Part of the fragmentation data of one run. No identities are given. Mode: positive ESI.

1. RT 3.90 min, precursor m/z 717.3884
101.0752/14;143.1197/11;159.0936/11;169.1376/13;171.1145/20;185.0940/11;186.0903/16;197.1301/25
201.1237/12;215.1395/30;229.1216/11;245.1286/11;272.1593/96;273.1635/10;280.1656/13;298.1749/17
299.1709/100;300.1762/12;415.1818/10;419.2287/29;446.2376/18;472.2764/24

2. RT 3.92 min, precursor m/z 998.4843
178.0482/3;209.0690/3;217.1207/3;229.1488/3;244.1278/3;278.1487/5;343.1592/3;380.1511/3
391.2442/3;392.1792/3;445.1904/3;448.2370/3;462.2633/4;466.2613/4;493.2281/3;499.2927/3
554.2986/4;608.2584/8;721.3287/6;852.3666/3;996.5054/3;998.4880/100

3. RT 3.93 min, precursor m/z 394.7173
86.1003/58;101.0756/46;120.0852/100;121.0879/24;143.1176/25;159.0944/18;169.1346/63;171.1177/18
175.1112/33;197.1310/34;199.1808/29;203.1170/19;219.1158/21;226.1158/23;231.1104/35;242.1493/92
259.1770/36;276.1346/28;299.1669/39;361.2208/20;370.2073/42;387.1775/19

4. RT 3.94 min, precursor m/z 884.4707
102.0609/8;159.0932/14;185.1290/9;187.1130/9;190.0529/9;201.1218/13;212.1001/14;213.0883/10
229.1563/16;263.1404/8;272.1596/9;314.1663/8;326.1687/11;343.1955/100;344.1998/14;458.2270/21
462.2643/25;470.2486/9;542.2939/10;544.2833/10;585.2904/8;698.3569/9

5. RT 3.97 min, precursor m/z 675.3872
86.1030/21;102.0580/15;120.0856/16;159.0903/13;171.0794/45;177.0573/21;189.0870/32;199.1834/21
215.1385/26;227.1736/13;229.1527/37;243.1343/27;245.1883/19;263.1373/14;300.1190/99;318.1290/100
319.1277/15;403.2226/15;413.2009/12;431.2118/74;432.2171/15;673.3433/46

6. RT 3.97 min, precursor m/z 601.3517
86.1035/33;136.0765/20;143.1204/25;171.1139/65;185.1275/27;201.1274/28;215.1385/33;217.1311/20
229.1195/42;229.1497/43;242.1525/25;263.1372/21;279.1313/61;284.1919/27;286.1403/30;357.1772/26
362.2056/20;399.2210/100;400.2230/27;484.3069/29;512.3054/31;601.3483/33

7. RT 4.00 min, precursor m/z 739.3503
86.1010/37;120.0807/19;136.0789/51;183.1519/21;199.0697/29;201.1262/69;213.0975/21;227.1039/27
229.1187/100;229.1503/44;231.1090/22;261.1434/21;295.1619/44;330.1654/28;347.1587/21;358.1891/36
414.2358/32;415.2212/26;445.1920/42;553.3051/20;580.2642/26;608.2535/25

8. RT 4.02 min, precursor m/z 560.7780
86.0995/22;120.0859/27;132.1057/23;136.0804/16;187.1112/27;201.1253/32;213.0906/17;215.1386/32
217.1389/16;223.1087/100;229.1546/78;230.1577/47;231.1681/39;251.1033/48;261.1604/27;263.1381/19
287.1355/15;380.1459/83;398.1656/56;399.1672/20;493.2267/15;497.2317/25

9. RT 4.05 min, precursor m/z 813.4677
197.1288/14;215.1369/16;229.1553/61;230.1584/15;284.1930/15;328.2189/14;355.1587/14;356.2122/22
373.1669/23;415.2136/19;458.2593/22;468.2458/46;469.2414/21;480.2811/15;486.2523/100;487.2535/41
557.3235/21;567.3133/18;585.3206/100;586.3212/31;811.4301/25;813.4570/18

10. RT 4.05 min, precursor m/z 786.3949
173.0952/7;244.1258/7;298.1748/15;397.2436/17;462.2833/8;463.2764/7;472.2767/100;473.2783/22
480.2506/9;480.2815/20;481.2829/9;502.2657/11;510.3145/7;516.2963/11;517.2814/13;518.2799/13
597.3418/27;615.3492/47;616.3537/19;619.3383/17;714.4193/22;715.4213/18

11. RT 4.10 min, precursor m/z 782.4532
462.2654/27;463.2666/6;480.2758/100;481.2790/25;482.2739/9;498.2832/22;499.2938/5;516.2957/49
517.3022/14;533.3240/6;538.2785/19;539.2805/5

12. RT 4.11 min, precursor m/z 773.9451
462.2650/27;463.2679/9;480.2757/100;481.2790/29;482.2767/9;498.2866/17;499.2900/5;516.2963/22
517.2977/7

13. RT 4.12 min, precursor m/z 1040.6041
462.2680/8;480.2766/100;481.2779/34;482.2764/9;483.2843/6;498.2897/17;499.2920/9;514.2777/7
516.2963/64;517.3016/19;518.2974/5;533.3243/9;538.2773/14;539.2746/9;1031.5924/77;1032.5940/43
1033.5931/20;1034.5936/5;1035.5886/5

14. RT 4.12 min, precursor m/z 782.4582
462.2684/21;463.2666/8;480.2760/100;481.2791/29;482.2751/7;498.2841/15;516.2966/34;517.2982/7
518.2963/6;533.3242/5;538.2774/25;539.2801/8

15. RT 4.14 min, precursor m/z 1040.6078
462.2610/8;480.2758/100;481.2818/38;482.2811/12;483.2780/6;498.2877/18;516.3007/60;517.2979/16
518.3011/4;533.3214/8;538.2794/15;539.2780/5;1031.5873/50;1032.6002/37;1033.5885/17;1034.6172/8

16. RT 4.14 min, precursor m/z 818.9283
126.0261/12;213.1684/6;215.1436/10;223.1416/7;301.1181/21;304.2189/6;337.2514/7;373.1837/8
462.2652/55;463.2882/15;464.2503/8;476.2343/6;480.2761/100;481.2806/84;482.2778/19;494.2375/7
496.2635/7;498.2874/33;499.2901/14;516.2939/10;698.3489/6;815.4349/8

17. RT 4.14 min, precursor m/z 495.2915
120.0835/28;126.0247/100;159.1198/12;161.1338/7;173.1332/8;175.1178/7;189.1367/7;208.0702/11
215.1324/7;219.1508/23;233.1618/7;247.1419/8;288.1248/7;302.1382/7;309.2597/11;319.2385/12
337.2531/51;355.2609/53;373.2751/9;462.2665/40;480.2771/90;481.2899/7

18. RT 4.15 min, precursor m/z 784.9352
462.2676/16;463.2656/8;480.2756/100;481.2815/26;482.2805/8;498.2860/22;499.2877/5;516.2986/22
517.3029/6;533.3199/5;538.2825/26;539.2805/7

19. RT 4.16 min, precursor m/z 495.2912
120.0837/15;126.0261/77;159.1190/9;161.1324/5;175.1158/7;199.1506/5;208.0643/14;211.1476/5
213.1295/5;219.1572/8;233.1619/6;247.1418/6;302.1395/6;309.2499/8;319.2407/14;327.2636/5
337.2535/57;355.2629/41;373.2673/7;462.2616/62;480.2747/100;481.2794/12

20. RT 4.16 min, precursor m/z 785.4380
462.2665/16;463.2671/5;480.2751/100;481.2793/37;482.2743/9;483.2767/4;498.2891/21;499.2914/8
516.2978/20;517.2986/6;533.3213/5;538.2810/23;539.2828/8

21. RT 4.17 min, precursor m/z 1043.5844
462.2575/9;480.2732/100;481.2789/31;482.2693/5;498.2831/34;499.2935/7;516.2971/44;517.2927/11
533.3254/13;538.2804/18;539.2842/5;1031.5894/50;1032.5914/38;1033.5930/27;1034.5698/8;1034.6044/8

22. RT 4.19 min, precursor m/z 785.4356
337.2542/5;462.2673/19;463.2681/6;480.2765/100;481.2784/34;482.2811/10;498.2869/33;499.2886/10
516.2973/21;517.2975/9;533.3208/4;538.2757/22;539.2818/9

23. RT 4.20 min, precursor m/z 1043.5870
480.2745/100;481.2815/25;482.2766/11;498.2885/26;499.2961/12;514.2901/4;516.2967/46;517.2999/9
518.2915/5;532.2938/11;533.3206/5;534.3271/7;538.2770/29;539.2874/5;540.2743/4;1031.5896/56
1032.5931/42;1033.5957/17;1034.6127/5

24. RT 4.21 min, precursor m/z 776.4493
462.2657/23;463.2674/7;480.2755/100;481.2786/31;482.2773/11;498.2858/22;499.2898/7;516.2985/10

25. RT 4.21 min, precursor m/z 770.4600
126.0251/23;208.0638/4;229.1537/4;337.2508/15;355.2607/12;462.2652/42;463.2707/10;480.2760/100
481.2795/19;498.2881/12

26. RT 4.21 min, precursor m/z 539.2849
129.1084/4;148.0054/100;149.0072/4;175.1176/6;197.1386/4;199.1446/4;225.1583/4;337.2429/6
356.2687/6;394.2669/5;395.2490/6;413.2654/15;484.2431/6;485.2456/5;502.2597/16;520.2668/8
521.2640/6

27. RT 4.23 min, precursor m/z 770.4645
126.0255/31;337.2512/19;355.2622/18;462.2661/51;463.2689/11;480.2768/100;481.2798/18;498.2855/14

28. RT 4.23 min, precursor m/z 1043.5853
463.2582/6;480.2792/95;481.2818/26;482.2736/16;483.2835/7;498.2909/32;499.2885/9;500.2748/6
514.2765/6;516.2967/40;517.3040/11;518.2928/6;530.3087/5;532.2881/16;533.3289/14;538.2809/46
539.2748/8;1013.5733/7;1031.5880/100;1032.6008/56;1033.6021/20;1034.6176/11

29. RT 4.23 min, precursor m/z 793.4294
126.0271/10;244.1252/4;355.2554/6;462.2618/18;463.2712/13;480.2752/100;481.2769/24;482.2812/7
498.2865/11;499.2971/5;516.2955/16;538.2709/29;539.2780/7;558.2770/6

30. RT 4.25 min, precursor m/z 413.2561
86.1035/19;102.0591/11;130.0504/6;155.0836/58;177.0558/8;183.1515/6;197.1281/10;199.1805/57
200.1828/12;203.1381/17;227.1764/41;228.1801/6;256.1297/24;268.1629/13;284.1237/100;285.1292/12
300.1524/8;340.2600/6;341.2646/6;351.1993/6;369.2090/17;397.2019/34

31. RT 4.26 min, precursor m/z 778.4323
126.0258/37;128.0205/6;159.1182/4;161.1342/5;337.2523/19;338.2513/10;355.2596/13;356.2635/5
450.2651/4;462.2661/49;463.2681/28;464.2692/10;480.2767/100;481.2792/49;482.2795/20;483.2780/6
498.2863/11;499.2909/8;500.2861/4

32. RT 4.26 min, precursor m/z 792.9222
171.1162/4;187.1108/4;192.0694/8;245.1895/9;337.2455/6;462.2601/33;463.2670/6;480.2751/100
481.2715/19;482.2751/15;483.2802/6;498.2911/15;499.2979/7;500.2897/5;516.2966/14;533.3308/8
534.3107/5;536.2639/4;538.2785/14;539.2714/4;540.2716/7;642.2755/4

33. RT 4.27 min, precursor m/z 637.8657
171.1495/9;177.0565/5;199.1475/10;199.1817/57;213.1627/6;215.1403/6;227.1754/100;228.1802/15
229.1561/12;296.1594/7;314.1684/15;326.2412/51;327.2480/6;362.2036/6;376.2255/6;397.3182/5
413.2348/8;425.3101/21;462.2641/8;489.3078/7;490.3121/6;588.3752/6

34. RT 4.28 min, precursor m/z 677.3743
86.1008/15;120.0856/54;136.0808/12;150.0706/11;155.0835/70;177.1100/11;185.1661/22;199.1817/20
205.0927/11;226.1203/11;229.1519/18;245.1289/11;270.1775/45;271.1843/13;296.1352/11;297.1208/39
302.1522/43;303.1582/17;355.2667/17;451.2002/100;452.2029/17;453.1974/13

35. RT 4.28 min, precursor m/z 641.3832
86.1002/20;136.0772/12;180.1016/16;185.1639/18;199.1792/44;201.0809/11;205.0958/11;213.1561/19
215.1414/13;227.1762/100;228.1816/22;229.1551/73;230.1102/21;244.1656/60;256.1382/14;286.1738/20
296.1614/22;299.1678/29;303.1785/15;314.1646/43;326.2473/27;462.2650/17

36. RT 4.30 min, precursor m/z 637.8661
120.0876/16;123.0590/10;177.0541/12;178.0565/10;199.1410/16;199.1801/59;200.1839/11;213.1582/19
227.1761/100;229.1545/33;230.1506/10;244.1654/17;263.1381/13;284.1623/12;314.1707/16;326.2405/78
327.2451/17;376.2205/16;397.3167/16;413.2432/20;425.3097/21;462.2577/16

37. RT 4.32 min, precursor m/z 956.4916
177.0564/27;178.0633/4;265.1539/39;266.1547/7;291.1358/7;441.1999/100;442.2043/27;443.2137/5
480.2715/9

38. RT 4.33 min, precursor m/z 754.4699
155.0837/12;177.0568/11;187.1072/16;199.1818/11;201.1215/17;211.1474/19;227.1755/34;249.1593/12
256.1302/16;261.1469/11;277.1569/17;284.1254/40;340.2564/11;362.2006/11;397.2049/13;415.2181/100
416.2176/32;462.2620/11;480.2783/19;481.2767/13;528.2979/30;623.3616/13

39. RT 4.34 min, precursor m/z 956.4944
177.0577/25;229.1538/8;265.1542/44;266.1540/7;291.1369/8;441.1993/100;442.2043/32;443.2083/4
462.2640/8;480.2742/12

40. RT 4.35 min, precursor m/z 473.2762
86.1019/20;102.0447/19;106.0535/8;112.1138/9;119.0900/10;121.0869/10;131.0331/9;144.0895/10
147.1151/11;159.0823/9;170.1012/15;180.1043/36;187.1458/27;197.1330/11;199.1846/35;201.1152/18
215.1219/100;216.1228/12;229.1214/9;231.1709/11;243.1138/16;303.1662/10

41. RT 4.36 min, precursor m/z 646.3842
215.1395/100;216.1446/7;227.1763/17;286.1776/14;340.2556/6

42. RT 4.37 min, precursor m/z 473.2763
85.0158/7;86.1027/13;102.0421/14;110.0752/6;112.1137/10;120.0827/12;130.0660/6;144.0841/5
159.0949/9;170.1011/7;172.0784/11;173.0835/7;180.0997/11;183.1100/6;199.1772/18;200.1852/8
215.1230/100;216.1233/14;217.1175/6;231.1665/10;243.1219/6;293.2092/9

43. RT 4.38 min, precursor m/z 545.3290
116.0727/6;120.0858/5;130.0671/7;143.1199/9;150.0628/4;158.0976/4;159.1236/5;175.1235/5
176.1081/100;177.1134/11;215.1787/5;219.1525/5;227.1764/5;229.1554/12;230.0779/5;263.1372/6
289.1893/18;290.1854/5;303.2076/4;317.1760/10;318.1876/8;534.1928/5

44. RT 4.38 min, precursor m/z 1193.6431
171.1150/5;190.0527/5;335.2346/5;352.0962/5;462.2613/25;463.2713/4;480.2768/79;481.2807/5
482.2827/7;496.2701/11;498.2859/65;499.2923/27;500.2873/7;516.2086/5;516.2993/100;517.2983/44
518.2946/15;538.2778/5;678.3486/14;679.3726/7;1031.6005/10;1032.5880/6

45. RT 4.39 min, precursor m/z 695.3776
120.0827/11;126.0248/9;211.1442/18;213.0872/6;229.1572/16;241.1145/11;242.1130/11;243.1323/11
244.1226/8;253.1309/7;319.2404/9;337.2526/31;342.2392/7;354.1981/24;355.1990/9;462.2655/100
463.2673/27;464.2666/17;467.2914/16;468.2737/7;480.2744/25;498.2923/13

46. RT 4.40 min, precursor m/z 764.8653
101.0821/4;173.1330/4;187.1085/100;188.1106/13;249.1307/5;286.1729/5;337.2566/4;361.1537/8
434.2305/5;449.2216/10;462.2671/15;464.2820/5;466.2397/4;473.2773/5;474.2381/4;480.2734/27
481.2744/11;496.2682/7;498.2866/13;500.2912/6;591.2750/5;619.2302/5

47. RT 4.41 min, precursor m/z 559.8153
130.0564/34;136.0779/13;147.0788/66;159.0925/19;199.1808/88;200.1860/11;227.1745/100;230.1145/14
233.1229/11;248.1234/78;249.1245/16;256.1428/27;261.1220/17;263.1377/11;284.1389/59;312.2294/11
326.2432/40;385.1875/23;425.3120/16;513.2510/16;531.2555/61;532.2571/21

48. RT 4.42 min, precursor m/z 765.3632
120.0850/11;126.0287/21;147.0763/8;187.1091/100;217.1326/8;260.1153/10;339.1225/11;344.1616/8
358.1992/28;454.2269/9;462.2652/20;464.2746/21;465.2526/8;479.2685/8;480.2752/79;481.2861/45
482.2948/20;496.2631/15;497.2728/13;498.2845/13;499.2889/8;671.8135/10

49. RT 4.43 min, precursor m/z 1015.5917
126.0244/4;173.1293/16;201.1236/8;462.2661/26;463.2705/4;464.2809/60;465.2835/19;466.2826/6
478.2578/6;480.2754/100;481.2825/26;482.2892/17;483.2888/6;496.2726/29;497.2746/11;498.2870/30
499.2907/11;500.3002/6;516.3051/7;1015.5925/6

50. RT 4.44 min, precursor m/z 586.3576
86.1009/9;120.0855/19;159.0947/8;183.1505/14;184.1536/14;185.1641/13;211.1432/26;213.1600/23
215.1395/23;227.1011/11;227.1746/14;229.0958/8;229.1558/100;230.1492/15;233.1660/8;245.1271/15
253.0917/8;263.1419/55;264.1411/12;297.1822/8;358.2050/14;376.2140/14

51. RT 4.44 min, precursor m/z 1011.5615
126.0300/5;173.1294/20;201.1245/9;207.0605/4;355.2549/4;460.2511/8;462.2646/44;463.2817/8
464.2845/67;465.2863/17;478.2548/15;480.2758/100;481.2794/26;482.2935/16;496.2715/71;497.2758/14
498.2876/53;499.2868/13;500.2941/9;514.2786/5;516.2955/11

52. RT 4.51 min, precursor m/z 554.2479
116.0734/9;135.0821/8;137.0690/7;148.0079/13;159.1226/11;163.1104/10;175.1509/10;182.0911/8
197.1282/8;203.1071/8;223.1040/10;231.1384/9;251.1701/7;282.1560/8;337.2479/13;411.2221/7
413.2592/7;484.2478/17;502.2685/12;536.2316/12;552.2236/31;554.2451/100

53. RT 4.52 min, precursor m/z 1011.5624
337.2477/6;460.2516/14;461.2537/6;462.2634/100;463.2702/20;464.2779/22;476.2411/5;478.2560/26
479.2696/6;480.2769/88;481.2796/23;482.2806/7;494.2574/9;496.2688/24;497.2689/5;498.2870/75
499.3019/11;514.2840/7;515.2838/5;516.2963/44;517.2915/6;538.2742/4

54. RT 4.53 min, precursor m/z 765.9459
337.2545/11;460.2534/9;462.2645/87;463.2697/28;464.2755/30;465.2875/9;478.2602/8;479.2653/8
480.2765/100;481.2834/32;482.2766/9;483.2842/5;496.2788/6;497.2700/5;498.2889/68;499.2936/24
500.2849/7;515.2853/4;516.2962/42;517.3009/10

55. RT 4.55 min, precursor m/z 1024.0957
462.2589/25;463.2663/5;464.2763/4;480.2763/40;481.2784/18;482.2876/8;498.2850/84;499.2954/25
514.2759/6;516.2961/100;517.3046/25;518.2977/14;1011.5746/4;1015.6028/42;1016.5956/23;1017.6173/11

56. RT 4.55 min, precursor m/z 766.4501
319.2391/5;337.2507/16;462.2672/100;463.2706/27;464.2801/24;465.2769/6;478.2641/5;480.2772/80
481.2771/34;482.2785/7;498.2868/76;499.2890/25;500.2959/10;516.3006/28;517.2936/13;518.3016/8
671.7484/5

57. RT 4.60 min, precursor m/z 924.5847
462.2650/22;463.2726/9;480.2774/14;498.2838/7;922.0099/100;923.0133/23

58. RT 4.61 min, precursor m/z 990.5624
284.1393/15;337.2566/22;403.2011/45;404.1963/30;425.3124/24;462.2663/100;463.2758/29;464.2692/17
465.2714/19;480.2809/58;481.2830/19;482.2792/17;489.3050/12;498.2929/25;499.2990/30;516.2970/31
517.2955/15;538.2823/15;560.3813/16;588.3685/22;589.3792/18;990.5714/20

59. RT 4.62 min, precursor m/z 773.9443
337.2506/10;462.2657/100;463.2677/28;464.2679/7;480.2765/81;481.2793/24;482.2764/7;498.2865/67
499.2906/20;500.2888/7;516.2966/34;517.3006/11

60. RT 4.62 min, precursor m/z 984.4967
126.0260/4;337.2499/15;338.2509/5;462.2643/100;463.2682/29;464.2591/8;480.2747/58;481.2807/20
498.2866/72;499.2873/15;500.2908/7;516.2938/23;517.3040/7

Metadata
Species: Mus musculus
Acquired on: maXis 4G
Run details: treatment: glycocholic acid gavage; material: ileum; extract: methanol-water (7:3)
Title: Bile acids gavage experiment
